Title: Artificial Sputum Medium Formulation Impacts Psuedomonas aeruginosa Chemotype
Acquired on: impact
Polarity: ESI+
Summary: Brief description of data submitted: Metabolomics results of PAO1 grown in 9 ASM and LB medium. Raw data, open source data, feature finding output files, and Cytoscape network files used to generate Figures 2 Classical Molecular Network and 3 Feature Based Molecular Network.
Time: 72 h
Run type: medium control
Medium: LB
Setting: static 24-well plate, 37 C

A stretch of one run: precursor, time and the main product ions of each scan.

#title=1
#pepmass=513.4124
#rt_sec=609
513.413:100 511.395:3 511.276:1
493.387:2 453.395:1 420.238:2
419.237:7 378.208:1 364.175:3
363.173:20 307.109:14 283.112:1
276.164:1 255.158:1 252.129:1
251.048:5 139.074:1 113.091:1

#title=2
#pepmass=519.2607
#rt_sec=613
519.262:100 517.371:2 476.305:2
421.243:2 420.237:9 365.178:4
364.179:10 363.172:7 309.113:1
308.115:9 307.110:9 278.137:4
253.053:2 252.045:1 251.144:1
250.144:12 191.105:2 153.055:2

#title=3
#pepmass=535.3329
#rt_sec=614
533.423:3 498.281:9 497.279:63
495.264:3 476.299:3 475.294:8
441.219:6 421.246:3 420.240:10
419.236:42 364.176:23 363.173:100
308.115:9 307.110:41 282.280:7
281.298:3 252.054:3 251.046:33

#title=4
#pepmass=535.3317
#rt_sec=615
498.284:7 497.279:53 476.301:3
475.293:9 441.217:6 420.237:11
419.236:29 365.180:3 364.177:26
363.172:100 308.117:8 307.110:42
282.279:9 281.295:3 252.050:7
251.048:25 232.062:2 109.100:2

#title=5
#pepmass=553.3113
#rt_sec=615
551.633:34 551.447:3 551.340:4
550.630:5 477.308:3 476.303:5
475.300:3 420.241:20 419.235:21
365.183:3 364.176:35 363.172:100
313.282:6 308.116:13 307.113:37
296.259:4 282.275:3 251.047:14

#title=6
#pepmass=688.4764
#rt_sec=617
688.477:100 686.463:8 632.452:3
630.459:2 629.462:8 628.457:19
626.442:3 577.361:3 576.350:9
575.339:2 517.342:4 516.332:4
308.151:11 291.142:3 290.140:4
288.122:2 262.145:4 251.091:8

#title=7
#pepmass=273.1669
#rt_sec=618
273.168:100 227.094:5 188.092:9
186.229:5 167.047:4 157.082:4
150.066:5 147.121:6 138.101:6
121.100:6 98.058:4 71.085:6

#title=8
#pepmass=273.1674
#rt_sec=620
273.167:100 232.061:32 213.158:6
170.971:5 135.089:9 99.046:5
86.095:6

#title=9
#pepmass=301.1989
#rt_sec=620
301.199:100 299.181:5 299.139:6
255.156:8 228.100:5 182.021:5
145.987:5 143.070:5 128.074:6
127.094:5 117.070:6

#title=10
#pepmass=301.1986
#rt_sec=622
301.199:100 255.160:6 240.232:5
240.137:5 213.102:5 207.103:6
203.180:5 166.090:6 159.117:9
157.101:6 157.036:6 156.947:7
145.064:7 117.068:12

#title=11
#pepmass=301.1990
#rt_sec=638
301.199:100 255.162:9 243.073:6
218.158:7 214.082:5 201.165:5
186.090:5 160.115:10 117.070:6
115.038:7 100.077:8 95.089:10

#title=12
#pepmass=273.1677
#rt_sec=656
273.167:100 232.059:6 231.170:4
230.144:9 175.062:4 162.089:4
101.948:4

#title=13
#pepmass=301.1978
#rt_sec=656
301.198:100 283.167:4 257.040:6
255.154:8 159.118:8 157.082:6
147.115:5

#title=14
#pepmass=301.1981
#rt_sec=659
301.197:100 259.157:6 257.121:5
255.156:13 255.090:5 240.239:4
203.916:5 188.069:4 156.173:9
143.119:6 123.081:4 97.063:4

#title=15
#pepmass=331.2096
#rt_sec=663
331.210:100 329.190:4 273.161:4
267.173:5 241.270:5 240.271:5
235.127:4 230.045:4 216.030:4
197.111:4 197.073:4 195.080:5
184.059:5 100.075:5 99.044:4
98.989:9 91.055:8

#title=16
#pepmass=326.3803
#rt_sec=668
326.376:100 323.364:4 265.139:4
229.104:4 186.222:17 157.084:9

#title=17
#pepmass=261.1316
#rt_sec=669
261.129:33 177.064:6 176.064:24
175.063:100 147.070:9 146.062:7
98.064:9

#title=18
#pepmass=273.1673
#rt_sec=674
273.167:100 232.066:13 193.125:5
160.085:7 144.990:5 106.087:6

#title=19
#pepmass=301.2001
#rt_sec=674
301.198:100 255.156:6 243.157:4
241.238:4 238.123:4 157.082:5
139.080:4 137.098:4 134.096:5
117.069:12 109.026:5 97.997:5

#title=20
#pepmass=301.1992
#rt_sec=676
301.199:100 299.353:4 258.275:4
258.185:4 256.163:4 255.157:7
197.157:4 197.115:4 167.070:4
159.117:8 120.082:6

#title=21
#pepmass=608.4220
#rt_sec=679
608.421:100 606.432:3 580.935:2
579.930:2 562.923:3 547.901:3
544.902:4 543.903:7 529.891:8
527.902:6 526.893:12 525.897:28
525.286:4 424.868:2 355.931:3
313.917:2 254.045:2 157.058:3

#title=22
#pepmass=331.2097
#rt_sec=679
331.209:100 329.195:10 240.270:14
213.111:5 160.075:6 151.125:5
135.118:7 131.086:5 107.071:9
97.027:7

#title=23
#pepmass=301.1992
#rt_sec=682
301.199:100 254.043:6 240.234:14
202.089:6 159.116:7 119.083:5
95.085:5

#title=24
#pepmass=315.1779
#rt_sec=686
315.178:100 313.228:5 302.015:5
269.270:6 257.151:5 253.141:5
232.063:16 214.940:6 188.071:5
157.084:5 138.029:7

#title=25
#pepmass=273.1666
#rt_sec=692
273.168:100 232.063:13 231.122:4
197.190:4 190.095:4 186.087:4
123.080:4

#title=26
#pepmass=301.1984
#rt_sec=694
301.199:100 260.138:4 255.163:13
240.230:8 228.102:4 212.236:4
157.083:6 133.091:5 129.066:4

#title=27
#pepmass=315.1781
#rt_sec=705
315.179:100 299.992:6 257.068:6
256.158:6 232.063:54 208.063:8
157.093:9 130.077:7

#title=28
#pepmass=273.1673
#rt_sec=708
273.167:100 232.062:30 218.084:5
215.130:9 190.973:4 173.050:5
172.080:7 144.994:16

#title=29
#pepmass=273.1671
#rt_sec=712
273.168:100 233.068:4 232.060:24
217.157:4 215.123:4 190.099:5
189.984:4 155.144:4 148.092:7
144.992:4 98.975:5

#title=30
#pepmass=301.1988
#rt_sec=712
301.198:100 299.220:4 271.120:4
262.161:4 255.162:7 215.129:7
159.116:4 159.037:4 157.089:6

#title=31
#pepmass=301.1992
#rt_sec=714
301.199:100 282.281:4 229.140:4
217.083:4 216.126:4 215.128:4
159.124:8 141.056:4 136.079:4
123.121:4 91.054:4

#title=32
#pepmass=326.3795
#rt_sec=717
326.379:100 255.124:1 187.224:2
186.222:15 184.207:5 157.084:3
144.935:1 139.074:1 131.088:1
71.083:2

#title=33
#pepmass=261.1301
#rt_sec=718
261.132:100 190.092:10 187.094:14
176.067:11 175.062:41 147.067:11
133.053:12

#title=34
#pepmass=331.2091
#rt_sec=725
331.211:100 329.233:8 176.097:6
119.092:7 91.054:6

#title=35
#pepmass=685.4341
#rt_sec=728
685.514:1 685.434:100

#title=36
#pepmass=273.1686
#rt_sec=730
273.168:100 271.195:6 254.071:6
233.060:6 232.062:30 231.142:8
215.128:8 198.118:6 191.027:6
189.074:7 149.098:7 123.085:6

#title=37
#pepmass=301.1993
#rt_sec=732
301.201:100 255.162:5 217.109:5
198.120:4 195.105:4 118.077:4
117.068:4 100.073:4

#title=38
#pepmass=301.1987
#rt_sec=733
301.200:100 287.123:8 240.235:5
143.089:5 117.073:5

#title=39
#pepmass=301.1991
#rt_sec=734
301.198:100 272.126:7 243.154:11
242.188:11 240.235:17 203.009:7
174.010:7 167.004:6 157.083:6
148.040:8 139.037:7 136.009:6
131.085:6 120.963:7 117.070:9

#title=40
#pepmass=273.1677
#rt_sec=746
273.167:100 233.065:5 232.062:6
175.116:5 173.085:6 132.986:4
102.090:5

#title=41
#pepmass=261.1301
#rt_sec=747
261.131:100 190.086:11 175.063:96
162.053:11 147.065:23 146.057:12
133.067:20 93.072:14

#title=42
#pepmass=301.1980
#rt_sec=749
301.199:100 241.242:4 240.234:8
217.071:5 205.111:6 182.188:5
179.110:4 163.074:6 157.046:5
136.062:5 132.989:4 117.068:6
106.089:5

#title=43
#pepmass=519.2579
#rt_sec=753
519.258:100 517.435:1 517.369:2
517.246:1 485.098:2 357.152:1
309.332:1 265.103:1 255.041:2
254.041:7 241.075:1 233.061:1
232.058:1 217.109:1 157.088:1
137.099:1 119.124:1 82.947:1

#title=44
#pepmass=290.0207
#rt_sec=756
288.290:8 254.044:22 235.072:3
234.059:6 233.068:9 232.061:100
231.243:3 230.249:5 221.133:3
209.082:3 208.033:3 167.005:3
144.995:16 132.988:3 132.080:3
128.106:3 108.080:3 87.983:5

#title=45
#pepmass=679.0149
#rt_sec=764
515.009:2 434.010:2 433.007:10
351.003:5 270.003:9 268.999:100
210.050:2 187.999:2 186.995:50
104.993:12

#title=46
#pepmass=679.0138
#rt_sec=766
515.006:3 433.005:10 351.000:5
271.005:3 270.002:8 268.999:100
186.995:46 104.992:14

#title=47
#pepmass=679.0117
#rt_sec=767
515.007:3 434.009:3 433.004:13
351.001:5 270.001:4 268.998:100
210.049:2 186.995:51 104.993:10

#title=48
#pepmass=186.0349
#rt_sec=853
168.892:8 167.976:9 164.026:11
163.019:10 146.018:38 145.008:30
141.017:7 132.998:71 123.005:19
121.007:12 105.067:7 104.992:100
102.997:11 102.029:10 88.075:7
87.946:9 84.003:7 55.981:10

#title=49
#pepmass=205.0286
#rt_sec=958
150.950:7 146.061:6 146.018:12
145.008:100 144.026:6 133.001:5
132.959:5 131.002:6 127.955:5
117.058:7 104.993:10 102.996:18
101.017:10
